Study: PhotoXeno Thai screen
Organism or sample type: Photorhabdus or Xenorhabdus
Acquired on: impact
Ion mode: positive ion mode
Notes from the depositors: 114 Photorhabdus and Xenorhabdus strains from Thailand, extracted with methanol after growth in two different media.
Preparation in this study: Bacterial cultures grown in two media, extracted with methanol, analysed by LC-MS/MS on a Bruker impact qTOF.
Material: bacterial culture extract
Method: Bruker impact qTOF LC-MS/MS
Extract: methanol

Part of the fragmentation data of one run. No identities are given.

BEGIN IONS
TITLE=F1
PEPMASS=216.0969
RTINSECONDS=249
115.053 100
116.059 13
128.061 98
129.068 42
142.065 42
143.085 91
144.087 12
152.062 9
153.069 17
154.065 13
155.063 11
168.081 16
169.088 8
170.096 54
END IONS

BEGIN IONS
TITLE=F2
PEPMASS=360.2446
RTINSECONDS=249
97.063 7
104.052 22
129.102 27
130.086 64
132.080 5
147.112 71
168.139 9
178.087 5
186.149 100
187.152 11
188.109 5
214.144 11
360.249 20
END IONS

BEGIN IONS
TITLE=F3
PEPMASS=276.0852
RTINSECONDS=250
110.059 9
122.059 27
136.075 13
164.071 25
170.064 35
182.082 13
183.092 100
184.097 18
210.076 12
212.074 28
225.102 9
226.086 13
230.084 8
243.113 35
END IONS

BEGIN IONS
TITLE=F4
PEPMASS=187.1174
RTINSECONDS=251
95.060 29
103.053 40
105.032 19
109.075 100
115.054 41
116.049 16
118.065 18
120.080 15
130.066 15
137.070 15
141.069 14
144.045 30
163.087 28
171.092 35
END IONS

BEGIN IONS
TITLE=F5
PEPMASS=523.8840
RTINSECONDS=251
187.108 44
215.103 13
216.102 12
247.144 6
276.089 9
283.031 8
329.096 6
347.122 4
494.209 6
520.232 8
521.197 4
521.230 4
522.242 5
523.889 100
END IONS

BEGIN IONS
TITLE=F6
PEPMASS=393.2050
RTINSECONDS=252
95.058 1
100.074 1
103.053 33
104.056 3
105.032 4
120.080 2
128.070 4
130.086 3
132.066 2
136.075 2
204.083 2
393.209 100
END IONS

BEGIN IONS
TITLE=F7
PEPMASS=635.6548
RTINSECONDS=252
216.102 28
276.090 100
289.117 15
298.073 41
347.125 13
357.181 13
360.251 47
361.251 13
362.207 31
365.112 33
495.681 20
505.154 49
521.255 14
537.237 24
END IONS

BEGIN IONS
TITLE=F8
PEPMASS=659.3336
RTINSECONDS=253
110.070 28
130.086 34
183.113 72
201.124 23
203.103 36
216.099 40
235.113 24
251.150 25
276.094 25
382.196 44
383.199 27
387.101 100
532.328 31
556.778 34
END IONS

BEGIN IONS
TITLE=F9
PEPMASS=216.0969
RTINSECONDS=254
115.053 91
116.059 13
128.061 100
129.068 41
142.065 43
143.085 94
144.087 11
153.069 17
154.066 8
155.062 14
168.081 15
169.088 8
170.096 52
171.100 8
END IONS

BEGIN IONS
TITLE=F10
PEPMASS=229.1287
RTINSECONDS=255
117.056 13
129.069 16
130.065 10
135.092 12
144.080 19
156.080 13
172.100 25
185.071 45
186.090 23
200.107 13
211.123 18
212.130 10
214.110 100
215.113 14
END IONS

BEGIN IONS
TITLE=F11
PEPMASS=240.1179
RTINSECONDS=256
95.084 29
105.069 40
107.085 28
110.059 45
120.043 77
120.080 33
138.055 57
148.111 85
152.070 27
166.087 46
194.118 79
199.087 43
227.118 35
228.125 100
END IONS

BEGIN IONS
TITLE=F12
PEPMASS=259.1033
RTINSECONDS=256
103.053 53
105.033 44
130.064 48
167.073 41
168.080 98
169.077 54
187.124 56
192.994 40
195.092 80
198.079 67
199.123 39
213.138 82
223.086 74
227.118 100
END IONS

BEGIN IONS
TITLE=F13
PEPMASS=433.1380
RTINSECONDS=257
130.086 100
131.089 7
169.088 6
170.096 6
214.069 14
216.085 26
216.101 17
232.080 6
242.064 16
258.059 7
260.075 9
286.054 5
300.142 11
345.163 13
END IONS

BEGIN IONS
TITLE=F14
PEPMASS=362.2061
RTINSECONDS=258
103.053 15
104.052 100
120.079 12
129.101 19
130.064 21
130.086 41
132.065 49
133.031 30
147.047 12
147.112 35
158.061 21
160.076 12
188.110 42
235.112 12
END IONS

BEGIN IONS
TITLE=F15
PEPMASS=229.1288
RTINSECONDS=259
115.053 9
117.057 10
129.069 8
144.080 15
156.081 10
172.100 23
185.071 40
186.090 24
187.123 9
200.107 21
211.123 18
212.130 10
214.110 100
215.114 19
END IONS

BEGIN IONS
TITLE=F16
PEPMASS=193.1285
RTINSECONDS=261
103.053 6
106.064 8
108.080 10
118.064 9
120.080 11
122.059 6
132.081 5
136.074 7
136.112 17
148.111 6
150.091 37
164.107 100
165.109 12
176.107 7
END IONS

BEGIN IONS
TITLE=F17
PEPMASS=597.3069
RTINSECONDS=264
116.070 69
129.100 63
131.080 39
174.055 100
187.119 42
201.123 42
210.126 43
213.122 40
242.117 60
246.075 41
359.156 40
365.114 42
380.178 53
594.311 40
END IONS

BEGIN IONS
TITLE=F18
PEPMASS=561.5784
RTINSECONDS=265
185.164 44
186.169 8
187.108 34
201.125 11
213.160 31
247.109 5
270.127 8
314.119 6
383.157 4
401.168 8
445.158 9
516.231 5
547.141 5
561.583 100
END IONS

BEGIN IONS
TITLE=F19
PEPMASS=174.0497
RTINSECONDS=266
101.037 9
103.053 21
104.048 38
105.045 5
117.057 20
118.064 63
119.068 4
128.049 78
129.050 14
130.064 100
131.066 9
132.044 86
133.046 7
146.060 17
END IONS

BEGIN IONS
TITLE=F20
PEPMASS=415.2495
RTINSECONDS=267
120.080 100
121.083 9
162.091 26
166.086 47
167.089 4
208.097 14
END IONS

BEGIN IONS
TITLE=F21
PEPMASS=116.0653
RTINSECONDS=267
95.049 6
102.045 24
103.053 100
103.077 5
104.046 5
105.045 15
END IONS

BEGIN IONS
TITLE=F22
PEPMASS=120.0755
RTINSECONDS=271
95.047 14
102.045 10
103.053 100
104.057 13
105.044 27
END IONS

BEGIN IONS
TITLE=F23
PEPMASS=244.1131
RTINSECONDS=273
96.043 25
105.032 27
115.053 32
134.096 43
138.091 100
142.065 12
152.049 20
152.107 19
154.065 26
155.061 19
170.060 14
180.102 62
198.055 48
198.113 13
END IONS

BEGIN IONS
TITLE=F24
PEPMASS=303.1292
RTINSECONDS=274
96.080 49
103.053 29
130.064 49
170.096 63
196.112 32
198.127 32
211.123 39
213.048 61
214.053 51
242.118 40
255.095 100
256.098 90
299.084 53
300.088 69
END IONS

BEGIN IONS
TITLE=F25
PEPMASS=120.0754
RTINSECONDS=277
95.049 20
96.053 7
102.046 14
103.053 100
104.059 11
105.044 21
117.055 12
118.068 5
END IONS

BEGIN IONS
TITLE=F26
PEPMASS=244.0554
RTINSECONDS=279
105.033 13
115.053 47
127.053 19
128.050 7
142.065 16
152.049 32
153.055 6
154.065 44
155.061 27
170.060 23
180.046 20
198.055 100
199.058 12
216.066 8
END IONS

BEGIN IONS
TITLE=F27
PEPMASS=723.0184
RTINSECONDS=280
132.065 84
159.077 50
174.056 54
244.060 47
257.128 39
276.088 42
299.083 100
404.199 39
521.251 44
521.275 36
521.759 69
544.288 41
578.781 37
723.022 92
END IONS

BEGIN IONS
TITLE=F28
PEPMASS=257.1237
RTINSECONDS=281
154.065 10
155.072 13
183.092 65
184.095 9
211.123 100
212.126 14
239.118 7
END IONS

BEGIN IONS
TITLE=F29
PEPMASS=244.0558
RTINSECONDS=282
105.032 14
115.053 48
127.053 15
128.050 8
142.065 15
152.049 36
153.054 5
154.065 42
155.061 25
170.060 23
180.046 20
198.055 100
199.058 13
216.065 10
END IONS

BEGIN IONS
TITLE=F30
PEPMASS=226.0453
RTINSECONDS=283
115.054 32
127.054 15
128.049 17
130.065 19
142.065 14
152.050 21
154.066 17
155.061 26
169.078 25
180.081 12
185.108 12
197.107 100
198.113 23
200.107 42
END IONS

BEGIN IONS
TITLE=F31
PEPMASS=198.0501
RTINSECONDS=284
115.053 18
117.056 5
118.064 40
127.053 8
128.050 4
145.075 12
152.048 6
153.057 4
154.065 21
155.061 15
171.092 100
172.098 29
END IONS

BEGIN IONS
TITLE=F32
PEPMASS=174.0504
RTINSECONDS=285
104.049 34
117.056 25
118.064 100
120.055 30
126.045 11
128.049 69
129.052 11
129.068 12
130.064 38
131.061 21
132.044 43
145.076 21
146.063 11
171.091 11
END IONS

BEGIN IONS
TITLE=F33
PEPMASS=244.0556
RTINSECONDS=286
105.032 13
115.053 46
127.053 16
128.050 7
142.065 14
152.049 30
153.055 6
154.065 40
155.060 23
170.060 22
180.046 18
198.055 100
199.058 12
216.065 10
END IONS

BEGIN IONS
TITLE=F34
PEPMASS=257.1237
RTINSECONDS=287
96.043 20
110.059 8
111.043 11
113.059 10
128.070 10
129.054 10
148.112 12
152.107 39
154.065 9
155.072 12
183.091 68
194.118 28
211.123 100
212.127 20
END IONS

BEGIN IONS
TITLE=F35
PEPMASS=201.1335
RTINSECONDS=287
115.053 8
117.057 5
118.064 44
145.076 17
154.064 4
155.061 4
171.092 100
172.098 37
END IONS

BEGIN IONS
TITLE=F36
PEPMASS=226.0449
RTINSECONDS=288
115.054 30
127.053 10
142.065 12
152.050 10
154.065 19
155.060 21
168.080 13
169.078 19
170.095 11
180.081 10
185.107 10
197.107 100
198.114 21
200.107 46
END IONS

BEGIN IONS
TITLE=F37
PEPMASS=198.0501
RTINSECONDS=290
115.053 25
117.057 8
118.064 38
127.054 10
135.091 5
142.065 6
145.075 18
149.107 7
152.049 9
154.065 15
155.060 15
171.092 100
172.099 39
195.113 6
END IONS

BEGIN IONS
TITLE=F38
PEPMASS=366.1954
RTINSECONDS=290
95.060 15
120.080 99
121.082 17
129.070 16
130.085 100
134.026 22
147.113 79
156.080 25
157.087 14
190.122 64
202.086 16
234.115 15
295.164 15
363.190 20
END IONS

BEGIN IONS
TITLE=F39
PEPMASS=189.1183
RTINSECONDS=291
115.053 100
116.050 21
117.056 17
118.065 67
130.063 13
137.107 40
142.064 34
143.072 32
144.043 19
144.080 29
146.060 31
153.059 15
163.087 33
170.059 19
END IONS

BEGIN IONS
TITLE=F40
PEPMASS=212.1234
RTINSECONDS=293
98.060 33
103.052 27
105.031 20
108.079 30
109.088 22
114.092 18
115.053 34
118.065 22
120.080 100
121.084 19
154.073 22
164.071 33
168.082 31
170.097 28
END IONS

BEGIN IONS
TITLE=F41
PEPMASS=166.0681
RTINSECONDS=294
95.059 74
103.053 8
109.027 15
112.086 25
116.048 9
118.064 27
120.080 24
136.038 16
136.077 5
137.023 100
138.025 8
138.067 5
144.043 9
152.081 12
END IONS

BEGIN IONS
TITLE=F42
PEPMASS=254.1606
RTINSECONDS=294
141.138 17
152.107 31
171.092 15
180.082 12
182.096 23
183.104 33
185.107 11
194.117 15
197.108 24
208.112 22
209.107 21
211.122 20
225.138 100
226.138 24
END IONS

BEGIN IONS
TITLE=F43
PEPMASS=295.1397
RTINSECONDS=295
95.060 30
104.052 28
105.032 54
115.053 24
118.064 100
120.081 66
132.081 34
138.055 41
196.092 22
199.086 31
220.113 38
227.081 27
249.139 24
293.142 30
END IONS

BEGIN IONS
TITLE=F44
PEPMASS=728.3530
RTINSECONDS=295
132.065 82
174.055 47
187.108 61
216.104 38
331.163 100
344.197 51
369.144 65
388.216 37
396.195 45
400.158 32
644.286 62
684.332 33
705.803 51
728.353 71
END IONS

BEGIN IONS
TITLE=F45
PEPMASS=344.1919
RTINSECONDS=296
103.053 11
130.086 10
131.049 14
132.065 37
170.097 18
174.055 17
188.071 27
188.109 10
198.091 82
199.095 10
215.118 100
216.102 51
298.191 16
344.197 18
END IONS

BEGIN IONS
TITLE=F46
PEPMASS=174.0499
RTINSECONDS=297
101.038 4
104.049 35
115.053 6
117.056 22
118.064 47
128.049 88
129.046 13
132.044 100
133.047 7
146.059 34
170.097 5
END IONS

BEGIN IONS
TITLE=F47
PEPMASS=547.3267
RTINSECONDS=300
130.064 28
133.085 100
133.099 24
143.119 24
171.149 22
177.111 21
198.055 23
222.054 24
227.119 22
257.128 23
307.108 23
347.120 34
359.124 24
371.124 45
END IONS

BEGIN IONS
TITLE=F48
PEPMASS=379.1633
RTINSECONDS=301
104.052 25
105.033 14
120.080 12
128.068 11
146.060 10
188.071 15
202.123 15
225.105 38
232.133 25
241.172 10
243.116 17
289.173 26
376.163 11
379.169 100
END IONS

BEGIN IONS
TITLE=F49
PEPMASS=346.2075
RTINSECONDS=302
103.052 19
104.051 73
105.032 16
120.081 23
131.048 15
132.065 100
150.984 15
162.984 89
180.995 25
188.110 31
212.070 15
216.101 36
225.004 27
344.147 14
END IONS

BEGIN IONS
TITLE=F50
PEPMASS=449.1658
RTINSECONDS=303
130.086 100
131.089 6
203.086 9
228.081 6
230.097 14
232.112 18
258.091 9
274.086 11
276.102 6
302.081 7
316.170 5
320.092 8
361.191 8
END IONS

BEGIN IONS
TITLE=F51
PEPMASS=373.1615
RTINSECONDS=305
95.059 65
128.070 69
144.044 26
149.106 31
151.122 69
163.123 38
208.120 26
228.125 33
231.150 32
232.111 100
269.164 29
311.173 40
327.172 27
329.183 58
END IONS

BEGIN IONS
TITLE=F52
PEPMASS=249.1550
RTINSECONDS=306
105.032 100
108.043 37
115.052 34
120.079 35
132.080 40
134.096 40
171.091 30
174.090 36
176.108 46
176.131 29
180.103 30
203.154 49
204.102 57
232.097 63
END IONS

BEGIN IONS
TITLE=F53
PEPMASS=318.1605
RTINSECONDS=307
105.033 50
110.096 42
117.069 61
120.080 59
132.064 40
144.080 54
156.080 45
184.112 43
198.114 100
210.127 68
212.139 46
240.077 52
244.120 65
270.160 77
END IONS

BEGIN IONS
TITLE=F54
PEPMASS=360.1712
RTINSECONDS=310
100.037 12
130.084 8
132.066 14
148.078 9
200.073 10
215.116 9
228.082 8
228.101 24
274.089 17
297.123 18
314.104 8
357.170 10
358.127 10
360.175 100
END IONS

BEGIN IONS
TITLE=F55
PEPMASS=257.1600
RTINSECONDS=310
105.033 100
121.075 8
122.083 43
130.065 10
136.076 8
139.085 7
141.138 14
157.076 8
197.095 7
199.123 28
210.101 9
226.146 22
227.118 44
255.207 26
END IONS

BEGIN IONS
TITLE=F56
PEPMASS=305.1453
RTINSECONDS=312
95.059 21
105.032 27
118.064 26
120.079 62
130.064 55
144.044 100
144.080 70
156.081 29
173.109 22
204.139 53
213.103 26
257.138 49
257.159 24
261.161 26
END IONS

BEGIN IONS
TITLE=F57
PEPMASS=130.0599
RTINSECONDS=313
102.045 19
103.053 100
105.044 22
106.052 10
106.066 8
115.052 6
117.058 6
128.048 19
END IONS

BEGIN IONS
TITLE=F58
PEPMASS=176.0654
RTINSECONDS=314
103.053 25
130.065 100
131.068 10
END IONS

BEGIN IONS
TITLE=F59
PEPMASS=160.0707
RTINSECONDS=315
95.058 19
103.054 14
104.049 12
108.082 23
114.968 12
115.055 26
116.975 22
117.058 31
118.064 99
128.050 23
130.064 100
131.066 14
143.073 20
144.079 39
END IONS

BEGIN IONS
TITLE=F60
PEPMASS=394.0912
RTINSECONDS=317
105.032 55
144.080 31
156.080 83
172.076 50
182.059 73
200.071 58
200.106 58
210.055 37
228.066 40
230.142 86
246.077 100
253.134 50
254.081 32
347.143 29
END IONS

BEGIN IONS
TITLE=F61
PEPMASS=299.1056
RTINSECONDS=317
120.080 26
134.060 21
135.067 15
174.091 100
202.088 12
206.097 16
213.101 17
214.032 18
220.097 68
232.040 11
234.112 28
252.102 11
255.148 18
297.161 12
END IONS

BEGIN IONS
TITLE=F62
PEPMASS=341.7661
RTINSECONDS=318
95.059 18
102.066 46
111.072 5
112.086 100
124.080 31
133.085 80
134.089 5
146.093 11
155.098 15
177.112 19
204.138 13
213.102 10
296.175 5
325.203 6
END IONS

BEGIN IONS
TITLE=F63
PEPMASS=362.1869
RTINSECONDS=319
128.069 11
132.065 12
133.085 8
144.078 10
202.122 19
215.076 16
216.101 9
228.102 51
229.105 8
230.117 44
231.120 8
359.184 9
360.227 7
362.191 100
END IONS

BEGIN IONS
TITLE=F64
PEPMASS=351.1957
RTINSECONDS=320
120.080 25
132.065 100
133.068 7
133.086 7
186.115 26
187.118 8
190.122 21
215.076 8
218.118 6
288.107 5
305.131 7
330.112 6
349.157 6
351.191 5
END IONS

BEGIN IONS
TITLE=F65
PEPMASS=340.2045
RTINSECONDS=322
101.022 4
112.086 17
114.054 17
118.064 30
120.080 17
136.111 4
146.060 4
158.027 4
164.071 100
165.073 10
174.055 6
176.070 17
293.095 7
337.169 5
END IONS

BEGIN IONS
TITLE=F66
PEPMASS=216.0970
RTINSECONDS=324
105.033 100
106.036 9
110.059 9
115.053 9
128.061 18
129.069 13
130.066 6
141.069 7
143.085 10
144.080 10
153.069 15
155.085 9
171.080 14
199.075 27
END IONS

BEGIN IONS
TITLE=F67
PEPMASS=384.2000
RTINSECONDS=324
104.052 10
120.080 10
132.065 42
133.085 6
144.076 6
166.091 5
177.112 4
222.095 10
236.107 3
290.118 4
336.123 12
381.194 5
382.130 6
384.204 100
END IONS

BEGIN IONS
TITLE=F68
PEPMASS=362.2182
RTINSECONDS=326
102.067 55
105.033 68
124.080 33
128.069 14
133.086 100
155.099 20
177.112 35
218.062 22
219.048 56
239.028 32
241.044 23
301.137 36
342.054 31
347.143 47
END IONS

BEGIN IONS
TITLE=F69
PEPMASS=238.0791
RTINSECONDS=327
103.053 40
104.051 13
117.057 23
118.064 70
119.068 6
130.064 14
157.076 86
158.079 12
235.123 100
236.126 25
END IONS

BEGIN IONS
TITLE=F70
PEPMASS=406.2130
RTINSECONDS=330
133.085 6
144.076 5
166.090 4
177.111 2
188.103 3
199.108 2
270.076 2
395.225 2
403.129 4
403.209 5
403.712 2
404.205 2
404.232 2
406.218 100
END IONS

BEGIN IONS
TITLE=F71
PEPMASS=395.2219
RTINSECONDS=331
131.049 14
133.085 47
144.076 27
166.090 19
177.112 21
188.103 9
193.101 7
204.101 10
214.085 12
334.145 14
378.134 100
379.137 18
391.168 10
393.180 18
END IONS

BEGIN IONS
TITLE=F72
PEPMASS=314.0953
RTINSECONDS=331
95.059 9
103.053 6
104.051 10
118.064 12
120.080 9
144.044 8
156.044 9
184.075 6
199.109 8
209.058 8
222.066 45
270.113 7
300.114 100
301.117 13
END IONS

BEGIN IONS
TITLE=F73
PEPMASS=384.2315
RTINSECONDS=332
104.052 11
120.080 7
129.102 19
130.086 41
132.065 40
133.085 8
147.112 100
196.169 6
214.180 90
215.184 7
222.094 10
242.175 18
246.181 5
END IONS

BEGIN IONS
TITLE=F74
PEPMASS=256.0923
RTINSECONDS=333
106.064 29
110.059 26
111.042 23
112.051 9
112.075 10
129.054 21
148.112 23
152.071 31
152.107 100
153.110 12
166.123 31
180.065 9
194.118 83
212.127 17
END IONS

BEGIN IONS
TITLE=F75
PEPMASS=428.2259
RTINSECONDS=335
122.064 1
133.086 6
144.076 4
166.090 4
177.112 2
188.104 2
210.118 1
254.142 1
417.240 2
425.221 3
425.725 1
426.215 3
426.720 1
428.231 100
END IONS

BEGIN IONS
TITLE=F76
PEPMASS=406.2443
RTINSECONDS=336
102.067 38
124.080 34
133.085 100
134.089 6
146.094 15
155.099 22
177.113 35
199.125 7
200.107 9
221.138 7
244.096 7
345.159 6
363.172 9
404.233 9
END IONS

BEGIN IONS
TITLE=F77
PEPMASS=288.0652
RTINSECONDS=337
105.032 59
116.048 36
120.080 17
130.065 41
158.059 19
165.102 100
173.106 41
184.113 14
186.055 62
186.090 17
238.087 17
242.081 76
266.080 19
288.068 20
END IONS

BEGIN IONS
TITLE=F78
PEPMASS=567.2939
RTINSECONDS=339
111.043 8
133.085 100
134.089 6
155.070 11
177.112 27
195.123 12
199.097 6
239.149 6
243.124 7
283.175 8
287.149 9
327.201 7
331.175 7
567.300 26
END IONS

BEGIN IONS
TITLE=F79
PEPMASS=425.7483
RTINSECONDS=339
102.066 35
111.072 8
124.080 29
133.085 100
146.093 12
155.099 23
177.112 41
199.125 8
221.138 11
END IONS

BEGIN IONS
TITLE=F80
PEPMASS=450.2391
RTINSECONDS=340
133.086 6
144.076 6
166.090 4
177.112 2
188.103 4
210.116 2
211.123 4
239.118 2
340.181 2
405.180 2
439.255 2
447.235 2
448.228 4
450.244 100
END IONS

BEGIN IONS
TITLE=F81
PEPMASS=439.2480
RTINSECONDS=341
105.053 18
133.085 100
144.076 64
155.071 11
155.098 17
166.090 46
173.081 15
177.112 39
188.103 33
210.116 20
221.138 19
340.083 10
363.087 10
419.143 11
END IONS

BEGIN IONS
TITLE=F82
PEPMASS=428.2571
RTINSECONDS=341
102.067 37
124.079 43
133.086 100
146.094 14
155.099 35
177.112 54
199.126 15
200.107 19
221.138 11
244.097 21
245.104 18
345.195 39
389.187 25
408.143 11
END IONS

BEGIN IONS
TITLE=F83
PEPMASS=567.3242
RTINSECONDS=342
111.043 11
133.085 100
137.059 9
177.112 27
195.122 9
221.140 10
239.148 14
243.123 9
244.133 11
273.159 8
283.176 10
287.148 14
327.200 11
567.325 21
END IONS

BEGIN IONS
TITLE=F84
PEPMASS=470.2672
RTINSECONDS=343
111.043 9
133.085 100
144.076 61
166.090 56
177.112 40
188.104 32
210.116 18
221.139 16
232.131 19
240.099 15
254.142 14
265.166 9
461.264 30
461.766 13
END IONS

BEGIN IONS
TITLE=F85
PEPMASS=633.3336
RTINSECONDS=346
111.043 2
133.085 18
177.112 7
199.097 1
243.123 2
283.175 1
287.148 2
437.236 1
622.347 4
622.849 3
630.331 6
630.834 3
631.358 1
633.339 100
END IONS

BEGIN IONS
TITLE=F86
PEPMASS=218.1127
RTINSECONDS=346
100.075 81
105.032 100
112.075 54
115.053 52
117.068 34
118.064 51
119.048 59
128.061 31
129.069 30
144.079 33
166.086 97
172.112 45
174.091 68
200.107 37
END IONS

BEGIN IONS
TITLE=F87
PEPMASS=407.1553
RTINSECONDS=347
105.032 56
120.080 19
147.112 11
172.076 34
172.112 27
198.092 16
200.107 100
201.110 12
236.107 12
244.097 53
256.111 10
272.143 11
284.144 10
327.149 11
END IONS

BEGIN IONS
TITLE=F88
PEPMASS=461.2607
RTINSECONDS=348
105.032 14
133.086 100
144.076 65
166.090 41
177.113 57
188.104 16
210.116 18
221.141 17
230.117 14
234.092 20
256.060 13
371.267 18
376.132 14
459.240 26
END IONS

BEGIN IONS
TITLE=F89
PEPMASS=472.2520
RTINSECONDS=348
102.066 40
124.080 30
131.069 5
133.085 100
134.088 5
146.093 14
155.098 30
168.107 6
177.112 50
199.125 16
221.139 14
243.151 6
265.165 5
472.256 8
END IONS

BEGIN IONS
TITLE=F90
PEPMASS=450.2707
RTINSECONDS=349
100.075 46
133.086 100
143.117 31
169.134 47
177.113 36
188.068 25
196.075 41
273.100 21
315.186 31
323.176 21
361.193 28
387.169 63
405.181 75
448.183 22
END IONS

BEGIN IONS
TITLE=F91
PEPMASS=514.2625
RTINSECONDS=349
111.044 11
112.075 25
122.064 8
133.085 49
140.070 100
141.074 8
144.078 8
177.112 17
257.128 100
258.131 18
292.118 14
456.228 10
474.241 12
514.267 16
END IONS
